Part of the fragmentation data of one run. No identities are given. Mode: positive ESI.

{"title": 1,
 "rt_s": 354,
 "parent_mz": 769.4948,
 "peaks": [[130.0878, 72], [154.0559, 59], [176.9905, 64], [184.0726, 114], [195.0020, 1000], [197.0056, 85], [282.0240, 73], [311.1762, 64], [328.7581, 61], [454.0862, 69], [575.5050, 220], [597.4774, 61], [739.4084, 68], [769.5046, 122]]}

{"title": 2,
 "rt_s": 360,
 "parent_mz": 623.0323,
 "peaks": [[289.9435, 80], [331.9555, 137], [351.9608, 94], [393.9692, 265], [413.9787, 151], [415.9747, 159], [455.9859, 239], [457.9832, 75], [475.9970, 208], [477.9884, 441], [540.0059, 1000], [541.0126, 126], [558.0153, 334], [623.0321, 865]]}

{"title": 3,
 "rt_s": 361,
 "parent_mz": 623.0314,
 "peaks": [[331.9554, 151], [351.9577, 100], [373.9633, 62], [393.9710, 282], [413.9777, 181], [415.9734, 158], [455.9874, 204], [457.9826, 75], [475.9914, 201], [477.9875, 431], [540.0056, 1000], [541.0077, 129], [558.0169, 348], [623.0312, 928]]}

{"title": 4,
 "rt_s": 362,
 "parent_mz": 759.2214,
 "peaks": [[167.0528, 93], [168.0517, 51], [184.0727, 1000], [225.0423, 107], [239.0963, 268], [284.0486, 62], [285.0129, 70], [299.0623, 427], [300.0633, 53], [344.9762, 58], [355.0714, 131], [357.0782, 53], [359.0272, 128], [416.0367, 76]]}

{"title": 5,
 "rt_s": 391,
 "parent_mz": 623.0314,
 "peaks": [[289.9428, 91], [331.9561, 133], [351.9579, 106], [393.9697, 250], [413.9777, 139], [415.9737, 128], [455.9855, 171], [457.9847, 76], [475.9930, 262], [477.9895, 431], [540.0063, 1000], [541.0055, 107], [558.0181, 346], [623.0324, 823]]}

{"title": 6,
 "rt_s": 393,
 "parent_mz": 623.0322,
 "peaks": [[289.9426, 99], [331.9533, 138], [351.9602, 125], [393.9698, 222], [413.9761, 193], [415.9701, 135], [455.9886, 211], [457.9838, 79], [475.9934, 239], [477.9896, 377], [540.0056, 1000], [541.0075, 117], [558.0179, 349], [623.0317, 800]]}

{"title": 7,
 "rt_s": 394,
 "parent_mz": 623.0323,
 "peaks": [[289.9420, 79], [329.9614, 66], [331.9546, 139], [351.9589, 109], [393.9695, 311], [413.9766, 164], [415.9720, 157], [455.9885, 244], [475.9937, 224], [477.9897, 426], [540.0068, 1000], [541.0093, 109], [558.0160, 349], [623.0312, 846]]}

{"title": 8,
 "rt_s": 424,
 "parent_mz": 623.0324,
 "peaks": [[289.9400, 71], [331.9520, 117], [351.9590, 76], [393.9700, 262], [413.9795, 154], [415.9728, 177], [455.9867, 224], [457.9789, 85], [475.9923, 227], [477.9893, 429], [540.0057, 1000], [541.0100, 147], [558.0165, 346], [623.0319, 906]]}

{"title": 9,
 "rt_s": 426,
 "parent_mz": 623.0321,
 "peaks": [[287.9469, 70], [331.9518, 127], [351.9594, 93], [393.9691, 203], [413.9749, 148], [415.9729, 196], [455.9877, 175], [457.9849, 58], [475.9915, 255], [477.9885, 460], [540.0064, 1000], [541.0070, 167], [558.0151, 306], [623.0322, 848]]}

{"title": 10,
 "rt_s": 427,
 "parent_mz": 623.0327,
 "peaks": [[289.9431, 86], [331.9526, 118], [351.9607, 74], [393.9691, 234], [413.9773, 148], [415.9719, 115], [455.9860, 194], [457.9838, 67], [475.9926, 256], [477.9878, 448], [540.0043, 1000], [541.0063, 116], [558.0176, 327], [623.0315, 789]]}

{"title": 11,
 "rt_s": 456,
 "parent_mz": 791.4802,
 "peaks": [[184.0739, 465], [185.0826, 52], [195.0038, 142], [198.9729, 1000], [216.9875, 143], [242.0754, 43], [325.2122, 48], [489.2581, 40], [575.5119, 78], [576.5126, 67], [577.5167, 46], [593.5659, 39], [601.5300, 44], [791.4807, 496]]}

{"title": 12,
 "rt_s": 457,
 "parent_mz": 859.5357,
 "peaks": [[136.1208, 57], [283.0182, 1000], [284.0219, 106], [285.0308, 67], [299.2553, 73], [301.1531, 60], [407.1728, 57], [574.4891, 73], [577.5388, 116], [578.5321, 75], [595.4567, 60], [719.4750, 62], [791.4972, 60], [859.5428, 161]]}

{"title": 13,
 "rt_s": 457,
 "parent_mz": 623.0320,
 "peaks": [[289.9412, 70], [329.9577, 76], [331.9522, 132], [351.9627, 90], [393.9705, 268], [413.9772, 189], [415.9727, 204], [455.9855, 240], [475.9948, 270], [477.9881, 402], [540.0060, 1000], [541.0092, 128], [558.0167, 352], [623.0320, 923]]}

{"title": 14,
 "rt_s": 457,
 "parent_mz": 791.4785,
 "peaks": [[118.0880, 64], [184.0710, 487], [185.0772, 85], [195.0000, 62], [198.9743, 1000], [216.9824, 112], [234.1877, 50], [511.2293, 72], [516.2945, 63], [576.5087, 76], [609.4831, 55], [718.4230, 51], [789.4777, 54], [791.4836, 408]]}

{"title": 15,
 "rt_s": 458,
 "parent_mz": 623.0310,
 "peaks": [[289.9438, 61], [331.9536, 96], [351.9607, 116], [393.9699, 279], [413.9777, 157], [415.9722, 137], [455.9885, 222], [457.9834, 88], [475.9950, 297], [477.9879, 400], [540.0059, 1000], [541.0091, 113], [558.0184, 408], [623.0302, 789]]}

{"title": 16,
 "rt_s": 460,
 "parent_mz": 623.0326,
 "peaks": [[289.9435, 62], [331.9543, 125], [351.9588, 82], [393.9680, 242], [413.9764, 167], [415.9725, 195], [455.9869, 205], [457.9815, 95], [475.9935, 280], [477.9888, 370], [540.0053, 1000], [541.0073, 106], [558.0152, 322], [623.0300, 959]]}

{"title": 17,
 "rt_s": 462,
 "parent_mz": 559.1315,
 "peaks": [[224.0661, 177], [225.0497, 161], [226.0414, 117], [268.9929, 83], [287.0058, 162], [299.0590, 173], [300.0604, 66], [301.0598, 259], [302.0635, 68], [355.0735, 73], [357.0699, 193], [358.0760, 139], [361.0295, 86], [559.1320, 1000]]}

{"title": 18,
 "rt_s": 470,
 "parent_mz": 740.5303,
 "peaks": [[120.9652, 106], [164.0049, 87], [176.9902, 45], [195.0021, 1000], [299.0642, 56], [308.2938, 55], [359.0283, 42], [549.4838, 217], [550.4888, 66], [551.5056, 99], [552.5068, 43], [571.4822, 99], [599.5056, 64], [738.6274, 46]]}

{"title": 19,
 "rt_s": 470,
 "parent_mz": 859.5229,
 "peaks": [[137.1305, 48], [198.9757, 53], [203.0530, 104], [239.0960, 51], [241.1878, 48], [283.0180, 1000], [424.9587, 53], [467.3540, 58], [549.4927, 50], [577.5159, 116], [672.6062, 49], [747.4926, 54], [792.4725, 58], [859.5189, 53]]}

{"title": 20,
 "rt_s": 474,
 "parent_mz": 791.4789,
 "peaks": [[149.1358, 71], [175.1112, 69], [184.0705, 1000], [185.0733, 80], [186.0783, 87], [194.9999, 225], [198.9718, 834], [199.9966, 74], [216.9829, 116], [265.2612, 71], [439.8099, 73], [575.5068, 223], [577.5025, 87], [791.4894, 341]]}

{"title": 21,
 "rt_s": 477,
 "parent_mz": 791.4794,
 "peaks": [[184.0733, 1000], [187.9970, 79], [195.0020, 185], [198.9741, 765], [208.0023, 77], [216.9855, 129], [313.2626, 76], [462.4735, 84], [510.2334, 79], [537.2526, 76], [575.5044, 152], [789.4659, 119], [789.5070, 88], [791.4841, 470]]}

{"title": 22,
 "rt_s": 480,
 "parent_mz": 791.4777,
 "peaks": [[163.0635, 48], [163.1527, 54], [184.0722, 1000], [185.0759, 83], [195.0080, 117], [198.9742, 877], [216.9853, 59], [253.1477, 50], [489.2624, 53], [511.2405, 88], [575.5062, 106], [576.5168, 51], [585.5515, 51], [791.4756, 321]]}

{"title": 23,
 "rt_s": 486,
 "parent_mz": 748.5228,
 "peaks": [[109.1034, 50], [135.1145, 64], [149.1322, 81], [195.0023, 1000], [196.0067, 49], [239.2357, 115], [313.2771, 78], [314.2774, 49], [551.4999, 91], [573.4831, 71], [575.5027, 808], [576.5032, 261], [577.5193, 240], [578.5134, 76]]}

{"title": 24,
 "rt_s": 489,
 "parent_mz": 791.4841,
 "peaks": [[138.0864, 63], [155.0121, 72], [184.0740, 1000], [195.0002, 81], [198.9739, 757], [216.9845, 89], [239.2338, 83], [299.0659, 93], [339.2810, 85], [534.4548, 63], [575.4937, 198], [576.4967, 77], [577.5233, 65], [736.6228, 63]]}

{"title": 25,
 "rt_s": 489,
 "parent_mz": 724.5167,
 "peaks": [[97.1026, 253], [109.1009, 80], [123.1139, 112], [137.1352, 123], [155.0106, 107], [239.2377, 417], [311.2553, 87], [313.2738, 298], [314.2802, 150], [549.4882, 981], [550.4899, 688], [551.5051, 1000], [552.5078, 422], [603.5325, 90]]}

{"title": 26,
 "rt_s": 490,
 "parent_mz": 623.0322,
 "peaks": [[331.9536, 149], [351.9608, 119], [373.9600, 87], [393.9702, 292], [413.9766, 152], [415.9728, 132], [455.9871, 173], [457.9842, 84], [475.9929, 234], [477.9878, 431], [540.0056, 1000], [541.0094, 136], [558.0176, 309], [623.0304, 844]]}

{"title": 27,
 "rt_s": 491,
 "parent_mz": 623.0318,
 "peaks": [[269.9378, 79], [331.9549, 114], [351.9628, 151], [393.9695, 232], [413.9777, 159], [415.9719, 173], [455.9858, 199], [457.9842, 105], [475.9936, 266], [477.9887, 359], [540.0060, 1000], [541.0066, 94], [558.0181, 389], [623.0315, 956]]}

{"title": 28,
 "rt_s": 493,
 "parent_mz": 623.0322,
 "peaks": [[289.9402, 75], [329.9596, 66], [331.9542, 135], [351.9625, 83], [393.9684, 261], [413.9789, 193], [415.9727, 160], [455.9866, 212], [475.9921, 244], [477.9867, 417], [540.0058, 1000], [541.0065, 96], [558.0151, 329], [623.0330, 859]]}

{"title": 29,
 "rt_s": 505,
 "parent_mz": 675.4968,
 "peaks": [[95.0875, 105], [109.1020, 148], [121.0999, 132], [123.1200, 121], [155.0109, 134], [239.2346, 132], [247.2417, 91], [313.2740, 102], [574.4893, 83], [575.4978, 311], [576.5032, 161], [577.5159, 1000], [578.5184, 408], [579.5216, 136]]}

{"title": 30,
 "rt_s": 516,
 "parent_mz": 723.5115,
 "peaks": [[123.1186, 97], [148.9957, 72], [239.2369, 455], [240.2469, 67], [265.2531, 77], [311.2571, 85], [313.2717, 323], [314.2777, 116], [549.4868, 1000], [550.4919, 224], [551.5013, 846], [552.5121, 379], [553.5076, 90], [603.5419, 75]]}

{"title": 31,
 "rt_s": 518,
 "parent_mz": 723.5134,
 "peaks": [[120.9675, 74], [123.1136, 98], [125.1361, 75], [239.2367, 381], [313.2708, 260], [314.2796, 83], [549.4889, 831], [550.4935, 239], [551.5027, 1000], [552.5063, 350], [553.5135, 125], [601.5115, 91], [603.5363, 134], [721.4711, 75]]}

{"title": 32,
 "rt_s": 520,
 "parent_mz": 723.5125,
 "peaks": [[97.1013, 97], [177.1604, 48], [239.2367, 334], [240.2366, 76], [311.2570, 86], [313.2728, 211], [549.4850, 668], [550.4834, 208], [551.5012, 1000], [552.5082, 198], [600.5031, 41], [623.5016, 80], [626.5187, 54], [720.4772, 73]]}

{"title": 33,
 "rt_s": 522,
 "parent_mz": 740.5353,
 "peaks": [[167.0551, 33], [195.0035, 1000], [239.2365, 116], [299.0626, 51], [313.2718, 31], [549.4895, 137], [550.4973, 51], [551.5085, 209], [552.5041, 76], [553.5040, 31], [571.4687, 36]]}

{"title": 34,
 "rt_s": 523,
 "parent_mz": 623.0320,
 "peaks": [[289.9404, 86], [290.9283, 96], [331.9561, 135], [351.9632, 120], [393.9694, 235], [413.9771, 196], [415.9719, 128], [455.9873, 169], [475.9925, 240], [477.9889, 373], [540.0059, 1000], [541.0088, 128], [558.0167, 340], [623.0328, 843]]}

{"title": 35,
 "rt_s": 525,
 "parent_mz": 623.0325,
 "peaks": [[290.9285, 62], [331.9524, 120], [373.9663, 80], [393.9725, 300], [413.9775, 159], [415.9707, 210], [455.9881, 209], [457.9872, 76], [475.9965, 194], [477.9900, 424], [540.0065, 1000], [541.0130, 187], [558.0152, 366], [623.0319, 970]]}

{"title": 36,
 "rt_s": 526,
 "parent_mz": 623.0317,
 "peaks": [[289.9427, 82], [331.9516, 115], [351.9604, 112], [393.9676, 238], [413.9744, 158], [415.9689, 151], [455.9883, 202], [457.9843, 65], [475.9938, 198], [477.9897, 394], [540.0055, 1000], [541.0056, 118], [558.0178, 300], [623.0309, 882]]}

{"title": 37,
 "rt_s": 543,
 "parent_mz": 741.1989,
 "peaks": [[167.0541, 33], [195.0029, 1000], [225.0465, 41], [239.0950, 33], [239.2383, 57], [299.0607, 147], [300.0611, 51], [313.2765, 32], [359.0265, 71], [549.4824, 73], [551.4979, 203], [552.5086, 88], [571.4692, 61]]}

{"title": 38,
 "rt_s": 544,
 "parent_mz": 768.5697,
 "peaks": [[195.0034, 1000], [198.9744, 66], [239.2362, 46], [313.2712, 56], [549.4922, 43], [551.5039, 132], [552.5064, 69], [577.5224, 152], [578.5223, 47], [597.4791, 60]]}

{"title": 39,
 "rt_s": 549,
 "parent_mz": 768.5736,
 "peaks": [[195.0026, 1000], [196.0085, 51], [198.9734, 91], [239.2365, 39], [313.2746, 54], [549.4878, 38], [551.5018, 151], [552.5080, 52], [575.4924, 31], [577.5165, 146], [578.5272, 50], [597.4829, 43]]}

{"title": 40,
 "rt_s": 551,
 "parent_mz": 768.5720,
 "peaks": [[195.0022, 1000], [196.0046, 38], [198.9732, 128], [239.2364, 81], [313.2698, 55], [549.4835, 69], [551.5027, 167], [552.5069, 83], [577.5163, 162], [578.5226, 61], [599.5022, 31]]}

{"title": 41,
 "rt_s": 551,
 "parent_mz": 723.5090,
 "peaks": [[111.1197, 100], [120.9679, 159], [149.1300, 110], [239.2363, 326], [240.2418, 104], [313.2735, 180], [438.2032, 87], [549.4857, 179], [551.5022, 1000], [552.5085, 460], [577.5213, 104], [601.5101, 106], [625.5209, 86], [720.4632, 133]]}

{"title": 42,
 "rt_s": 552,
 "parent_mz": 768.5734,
 "peaks": [[195.0023, 1000], [198.9732, 161], [239.2352, 57], [265.2526, 37], [313.2740, 66], [549.4866, 52], [551.5025, 154], [552.5059, 80], [575.4983, 34], [577.5147, 177], [578.5211, 56], [597.4872, 35]]}

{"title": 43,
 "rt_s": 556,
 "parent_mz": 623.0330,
 "peaks": [[331.9565, 121], [333.9467, 86], [351.9605, 173], [393.9702, 194], [413.9756, 202], [415.9738, 144], [455.9854, 261], [475.9917, 336], [477.9894, 380], [478.9856, 95], [540.0046, 972], [541.0153, 125], [558.0162, 405], [623.0308, 1000]]}

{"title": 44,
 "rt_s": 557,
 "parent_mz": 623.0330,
 "peaks": [[289.9448, 103], [311.9467, 68], [331.9541, 75], [351.9633, 116], [393.9712, 175], [413.9773, 230], [415.9760, 199], [455.9876, 257], [475.9908, 314], [477.9901, 505], [540.0084, 978], [541.0113, 131], [558.0150, 320], [623.0335, 1000]]}

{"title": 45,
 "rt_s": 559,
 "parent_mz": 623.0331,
 "peaks": [[291.9434, 80], [331.9566, 92], [351.9565, 86], [353.9548, 82], [393.9703, 184], [413.9767, 142], [415.9715, 180], [455.9885, 208], [475.9919, 238], [477.9871, 341], [540.0044, 1000], [541.0092, 133], [558.0161, 238], [623.0327, 883]]}

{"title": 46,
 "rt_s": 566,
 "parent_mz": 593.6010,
 "peaks": [[309.3245, 146], [310.3103, 1000], [311.3155, 198], [327.3391, 224], [328.3528, 32], [423.1389, 32]]}

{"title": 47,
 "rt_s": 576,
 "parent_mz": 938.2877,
 "peaks": [[223.0633, 229], [225.0423, 211], [237.0782, 979], [281.0486, 165], [299.0613, 501], [355.0700, 1000], [356.0695, 419], [357.0687, 152], [359.0282, 475], [361.0262, 138], [371.0995, 350], [373.0870, 169], [429.0895, 395], [430.0931, 146]]}

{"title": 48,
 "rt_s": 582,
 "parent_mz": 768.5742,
 "peaks": [[195.0030, 1000], [198.9739, 149], [239.2404, 55], [313.2705, 102], [489.2674, 49], [511.2382, 35], [551.5027, 290], [552.5062, 120], [553.5190, 39], [577.5209, 183], [578.5143, 65], [599.4974, 39]]}

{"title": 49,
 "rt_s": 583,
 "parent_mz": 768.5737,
 "peaks": [[195.0034, 1000], [198.9736, 133], [239.2368, 53], [313.2734, 86], [551.5012, 293], [552.5021, 108], [577.5215, 136], [578.5210, 61]]}

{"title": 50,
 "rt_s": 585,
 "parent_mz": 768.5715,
 "peaks": [[195.0028, 1000], [196.0092, 31], [198.9740, 189], [239.2348, 76], [313.2753, 65], [551.5003, 216], [552.5042, 69], [577.5159, 104], [578.5166, 45], [599.4994, 34]]}

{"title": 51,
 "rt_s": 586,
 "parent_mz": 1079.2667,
 "peaks": [[299.0605, 512], [300.0627, 246], [301.0629, 315], [355.0688, 1000], [356.0685, 439], [357.0693, 607], [358.0691, 366], [359.0293, 679], [361.0250, 479], [371.1006, 303], [373.0970, 443], [374.1030, 333], [1077.2654, 977], [1079.2599, 763]]}

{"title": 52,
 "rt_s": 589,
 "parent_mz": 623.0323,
 "peaks": [[208.9689, 82], [351.9607, 102], [352.9477, 83], [353.9549, 111], [393.9689, 141], [413.9758, 422], [415.9674, 113], [455.9825, 338], [475.9980, 141], [477.9893, 419], [540.0037, 1000], [541.0032, 83], [558.0206, 252], [623.0345, 949]]}

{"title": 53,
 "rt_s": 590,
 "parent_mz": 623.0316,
 "peaks": [[291.9407, 195], [333.9442, 135], [351.9626, 231], [393.9731, 406], [413.9771, 221], [415.9706, 255], [416.9679, 181], [455.9887, 494], [476.0000, 345], [477.9907, 482], [540.0057, 1000], [541.0073, 233], [558.0196, 568], [623.0297, 923]]}

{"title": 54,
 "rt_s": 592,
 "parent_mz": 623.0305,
 "peaks": [[247.9279, 73], [287.9461, 85], [309.9484, 77], [353.9625, 94], [393.9691, 320], [395.9612, 129], [413.9750, 111], [415.9737, 139], [455.9942, 173], [475.9995, 139], [477.9891, 415], [540.0061, 1000], [558.0135, 331], [623.0300, 970]]}

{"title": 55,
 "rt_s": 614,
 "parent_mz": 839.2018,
 "peaks": [[167.0559, 601], [239.0947, 723], [240.0961, 473], [241.0937, 512], [299.0613, 468], [300.0651, 725], [301.0583, 745], [355.0686, 546], [356.0715, 658], [357.0672, 1000], [358.0685, 563], [359.0617, 460], [837.1935, 660], [839.1910, 660]]}

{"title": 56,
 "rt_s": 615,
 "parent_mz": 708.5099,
 "peaks": [[383.1421, 54], [439.2031, 99], [440.2063, 117], [495.2652, 1000], [496.2676, 311], [551.3255, 869], [552.3297, 338], [553.3306, 70], [607.3899, 688], [608.3920, 325], [609.3813, 31], [663.4484, 401], [664.4517, 160], [665.4630, 70]]}

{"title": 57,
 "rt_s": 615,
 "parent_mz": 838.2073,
 "peaks": [[167.0546, 586], [225.0419, 324], [239.0939, 802], [240.0948, 388], [241.0925, 384], [299.0595, 607], [300.0613, 442], [301.0588, 622], [355.0704, 841], [356.0683, 646], [357.0674, 1000], [358.0664, 393], [359.0284, 253], [361.0244, 318]]}

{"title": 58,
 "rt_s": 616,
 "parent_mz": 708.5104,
 "peaks": [[439.2036, 134], [440.2048, 45], [495.2644, 818], [496.2684, 297], [497.2672, 39], [551.3271, 1000], [552.3312, 343], [553.3312, 57], [607.3912, 787], [608.3950, 377], [609.3957, 61], [663.4537, 350], [664.4536, 186], [665.4604, 30]]}

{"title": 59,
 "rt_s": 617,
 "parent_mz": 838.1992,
 "peaks": [[167.0562, 497], [225.0425, 346], [239.0941, 904], [240.0946, 371], [241.0931, 359], [299.0609, 835], [300.0617, 520], [301.0577, 696], [355.0696, 1000], [356.0698, 712], [357.0666, 918], [358.0667, 354], [361.0263, 495], [838.1957, 493]]}

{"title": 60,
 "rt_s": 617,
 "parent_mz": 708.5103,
 "peaks": [[439.2014, 202], [495.2666, 839], [496.2705, 280], [497.2695, 37], [551.3289, 1000], [552.3316, 259], [553.3341, 88], [607.3920, 614], [608.3952, 286], [609.4031, 53], [663.4537, 370], [664.4592, 150], [665.4564, 60]]}

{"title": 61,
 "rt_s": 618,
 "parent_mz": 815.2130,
 "peaks": [[167.0542, 388], [225.0405, 361], [239.0951, 1000], [240.0972, 187], [281.0542, 149], [285.0076, 377], [299.0609, 857], [300.0609, 300], [355.0705, 821], [356.0694, 323], [359.0287, 303], [360.0274, 149], [415.0370, 178], [419.0023, 166]]}

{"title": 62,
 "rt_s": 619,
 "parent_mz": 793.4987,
 "peaks": [[95.0888, 53], [96.0892, 42], [198.9739, 1000], [216.9844, 210], [265.2489, 45], [313.2751, 138], [327.2276, 121], [339.2891, 119], [340.2953, 65], [489.2572, 68], [577.5144, 457], [578.5297, 109], [791.4901, 61], [793.4944, 691]]}

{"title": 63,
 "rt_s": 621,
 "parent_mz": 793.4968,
 "peaks": [[109.0995, 58], [198.9744, 1000], [216.9849, 122], [239.2422, 69], [265.2517, 112], [313.2727, 120], [314.2774, 73], [339.2916, 215], [437.2057, 80], [512.2445, 91], [577.5211, 714], [578.5211, 307], [579.5319, 63], [793.5003, 700]]}

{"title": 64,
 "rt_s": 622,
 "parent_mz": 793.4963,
 "peaks": [[95.0833, 80], [121.0990, 110], [198.9740, 1000], [216.9853, 201], [239.2421, 158], [265.2526, 106], [313.2722, 144], [327.2303, 201], [339.2874, 91], [489.2511, 145], [537.2590, 79], [577.5222, 968], [578.5231, 318], [793.4946, 981]]}

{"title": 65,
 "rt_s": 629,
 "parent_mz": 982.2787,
 "peaks": [[167.0557, 421], [221.0849, 316], [225.0427, 348], [239.0928, 1000], [241.0941, 181], [281.0532, 272], [299.0619, 724], [355.0690, 640], [357.0616, 162], [359.0261, 829], [360.0271, 220], [415.0366, 363], [429.0885, 355], [504.1074, 206]]}

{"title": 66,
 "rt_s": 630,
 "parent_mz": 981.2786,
 "peaks": [[167.0558, 458], [221.0870, 273], [225.0407, 482], [239.0937, 764], [240.0939, 248], [299.0603, 1000], [300.0604, 389], [301.0611, 239], [355.0704, 909], [356.0689, 332], [359.0276, 495], [415.0362, 297], [429.0895, 740], [503.1054, 318]]}

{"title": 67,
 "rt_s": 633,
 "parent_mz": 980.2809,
 "peaks": [[167.0578, 306], [225.0437, 446], [239.0957, 723], [299.0614, 1000], [300.0610, 359], [301.0606, 228], [355.0699, 776], [356.0709, 327], [357.0684, 213], [359.0277, 669], [360.0288, 226], [429.0891, 584], [431.0884, 214], [503.1101, 214]]}

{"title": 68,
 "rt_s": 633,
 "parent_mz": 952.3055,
 "peaks": [[181.0757, 34], [223.0625, 57], [237.0788, 1000], [238.0812, 280], [239.0786, 138], [299.0563, 31], [311.0926, 68]]}

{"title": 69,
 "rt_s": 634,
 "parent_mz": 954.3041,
 "peaks": [[223.0652, 50], [237.0793, 1000], [238.0808, 241], [239.0785, 161], [299.0629, 37], [311.0979, 48], [312.0985, 32]]}

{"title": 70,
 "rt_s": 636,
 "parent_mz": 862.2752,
 "peaks": [[198.9723, 95], [237.0782, 1000], [238.0773, 178], [239.0849, 97], [295.0979, 31], [300.0643, 42], [311.0983, 143], [371.1316, 34], [793.4993, 146]]}

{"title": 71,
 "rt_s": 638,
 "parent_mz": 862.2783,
 "peaks": [[198.9711, 55], [237.0786, 1000], [238.0779, 230], [239.0793, 142], [311.0935, 55], [793.4910, 88], [794.4830, 66]]}

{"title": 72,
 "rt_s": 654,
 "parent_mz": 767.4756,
 "peaks": [[176.9994, 33], [195.0037, 1000], [198.9731, 271], [239.2358, 33], [313.2732, 63], [441.2388, 31], [551.5053, 211], [552.4986, 67], [577.5225, 155], [578.5242, 46], [599.4993, 35]]}

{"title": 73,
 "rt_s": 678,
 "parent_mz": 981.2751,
 "peaks": [[167.0571, 209], [225.0455, 429], [239.0955, 650], [281.0528, 214], [299.0615, 1000], [300.0586, 355], [301.0671, 190], [355.0705, 791], [356.0680, 380], [359.0276, 602], [415.0382, 271], [429.0864, 471], [430.0886, 210], [503.1117, 310]]}

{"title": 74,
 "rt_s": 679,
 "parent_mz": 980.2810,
 "peaks": [[167.0517, 413], [225.0428, 506], [239.0927, 648], [240.0961, 190], [295.0994, 197], [299.0624, 1000], [300.0592, 354], [355.0706, 743], [357.0635, 189], [359.0247, 594], [415.0328, 201], [429.0887, 557], [430.0920, 191], [503.1039, 327]]}

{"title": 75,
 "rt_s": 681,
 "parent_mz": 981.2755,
 "peaks": [[167.0557, 353], [225.0420, 260], [239.0935, 873], [281.0490, 197], [299.0613, 1000], [300.0637, 223], [355.0695, 520], [356.0757, 189], [359.0269, 336], [360.0268, 239], [415.0389, 294], [429.0905, 404], [430.0901, 154], [503.1083, 179]]}

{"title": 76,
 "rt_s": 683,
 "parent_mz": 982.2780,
 "peaks": [[167.0547, 496], [225.0430, 425], [239.0952, 749], [240.0937, 181], [299.0625, 1000], [300.0657, 265], [355.0707, 576], [356.0746, 217], [357.0693, 184], [359.0293, 506], [361.0241, 160], [415.0386, 239], [429.0874, 272], [430.0894, 163]]}

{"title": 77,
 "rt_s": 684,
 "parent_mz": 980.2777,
 "peaks": [[167.0580, 373], [225.0432, 655], [239.0960, 763], [240.0957, 195], [299.0614, 1000], [300.0623, 288], [355.0708, 833], [356.0729, 258], [357.0749, 183], [359.0311, 756], [415.0324, 273], [429.0891, 552], [430.0906, 271], [503.1129, 222]]}

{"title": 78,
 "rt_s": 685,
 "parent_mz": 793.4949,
 "peaks": [[165.1609, 59], [198.9757, 1000], [216.9737, 66], [314.2738, 67], [339.2886, 94], [359.1428, 55], [481.2280, 60], [511.2356, 118], [520.3599, 70], [577.5187, 298], [578.5222, 141], [789.5128, 77]]}

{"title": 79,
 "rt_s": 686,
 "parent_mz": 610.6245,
 "peaks": [[269.0060, 61], [281.2950, 274], [282.2798, 1000], [283.2886, 103], [299.3074, 438], [300.0659, 62], [300.3069, 300], [309.3269, 247], [310.3102, 883], [311.3189, 203], [312.3259, 62], [327.3390, 398], [328.3334, 70], [565.5610, 183]]}

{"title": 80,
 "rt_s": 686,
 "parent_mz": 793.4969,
 "peaks": [[147.0638, 57], [151.1371, 47], [198.9734, 1000], [216.9830, 92], [258.0118, 52], [265.2451, 53], [299.1890, 52], [327.2282, 49], [339.3010, 64], [357.0525, 46], [511.2387, 64], [577.5142, 150], [578.5143, 94], [793.4948, 414]]}

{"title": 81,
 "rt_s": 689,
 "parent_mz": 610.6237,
 "peaks": [[268.9879, 40], [281.2920, 134], [282.2787, 1000], [283.2859, 126], [299.0670, 114], [299.3047, 325], [300.3152, 70], [301.3054, 43], [309.3310, 184], [310.3106, 847], [311.3180, 126], [327.3385, 344], [328.3392, 107], [565.5598, 177]]}

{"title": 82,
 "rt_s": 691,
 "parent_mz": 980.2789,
 "peaks": [[167.0546, 307], [225.0439, 326], [239.0950, 844], [240.0990, 159], [299.0610, 1000], [300.0645, 201], [301.0605, 150], [355.0692, 713], [356.0725, 184], [359.0292, 598], [415.0370, 231], [429.0901, 526], [430.0903, 199], [503.1089, 184]]}

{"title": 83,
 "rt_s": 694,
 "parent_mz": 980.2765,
 "peaks": [[167.0548, 288], [221.0840, 149], [225.0420, 250], [239.0943, 1000], [240.0941, 134], [299.0621, 901], [300.0620, 215], [355.0676, 705], [356.0715, 203], [359.0277, 467], [360.0279, 142], [415.0359, 240], [429.0881, 454], [430.0868, 170]]}

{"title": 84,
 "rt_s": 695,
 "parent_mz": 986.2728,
 "peaks": [[167.0549, 528], [225.0438, 427], [239.0959, 1000], [240.0954, 368], [241.0900, 259], [299.0640, 783], [301.0596, 565], [355.0713, 312], [356.0700, 301], [359.0266, 407], [360.0290, 315], [361.0239, 237], [429.0883, 253], [431.0869, 372]]}

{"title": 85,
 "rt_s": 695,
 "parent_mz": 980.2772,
 "peaks": [[167.0552, 323], [225.0408, 408], [239.0940, 921], [240.0947, 289], [281.0523, 226], [295.1015, 217], [299.0594, 1000], [300.0624, 285], [355.0697, 787], [356.0694, 261], [359.0269, 446], [429.0896, 597], [430.0881, 195], [503.1065, 288]]}

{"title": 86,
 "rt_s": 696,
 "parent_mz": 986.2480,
 "peaks": [[167.0539, 523], [225.0438, 347], [239.0939, 1000], [240.0939, 629], [241.0925, 316], [299.0610, 872], [300.0625, 424], [301.0593, 359], [355.0672, 454], [359.0301, 411], [360.0294, 348], [361.0236, 412], [429.0870, 358], [431.0839, 353]]}

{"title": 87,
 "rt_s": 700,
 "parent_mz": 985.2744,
 "peaks": [[167.0555, 427], [225.0413, 577], [239.0925, 1000], [240.0918, 369], [299.0617, 996], [300.0626, 312], [301.0616, 418], [355.0702, 581], [356.0702, 356], [359.0267, 581], [360.0278, 316], [361.0235, 354], [429.0863, 366], [431.0883, 338]]}

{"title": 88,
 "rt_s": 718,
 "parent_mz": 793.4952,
 "peaks": [[191.0290, 90], [198.9729, 1000], [216.9841, 64], [228.0326, 66], [239.1009, 135], [239.2365, 65], [339.2896, 83], [503.0310, 67], [511.2284, 88], [537.2521, 75], [548.3857, 85], [577.5141, 400], [578.5297, 190], [793.4967, 916]]}

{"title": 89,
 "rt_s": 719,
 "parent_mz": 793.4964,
 "peaks": [[111.1215, 60], [167.0572, 97], [198.9749, 1000], [216.9856, 236], [239.0990, 87], [240.0068, 80], [247.2410, 67], [265.2523, 83], [437.2017, 60], [489.2593, 127], [537.2422, 90], [577.5322, 207], [578.5160, 173], [793.4948, 828]]}

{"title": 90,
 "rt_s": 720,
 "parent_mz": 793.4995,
 "peaks": [[161.0175, 67], [169.0495, 63], [198.9740, 1000], [199.9774, 120], [216.9845, 274], [239.0976, 53], [265.2537, 60], [339.2903, 85], [489.2685, 73], [513.7881, 54], [537.2615, 74], [577.5188, 310], [578.5162, 96], [793.4978, 731]]}

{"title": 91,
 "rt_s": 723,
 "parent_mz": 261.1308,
 "peaks": [[121.0685, 56], [133.0682, 45], [163.0915, 53], [178.1397, 46], [210.8900, 52], [217.1113, 40], [233.8922, 47], [261.1326, 1000]]}

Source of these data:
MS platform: maXis
Extract: methanol (100%)
Material: standard mix: sulfamethazine, sulfamethizole, sulfachloropyridazine, sulfadimethoxine, amitriptyline, coumarin
Method: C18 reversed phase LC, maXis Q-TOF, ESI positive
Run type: standard
Dataset: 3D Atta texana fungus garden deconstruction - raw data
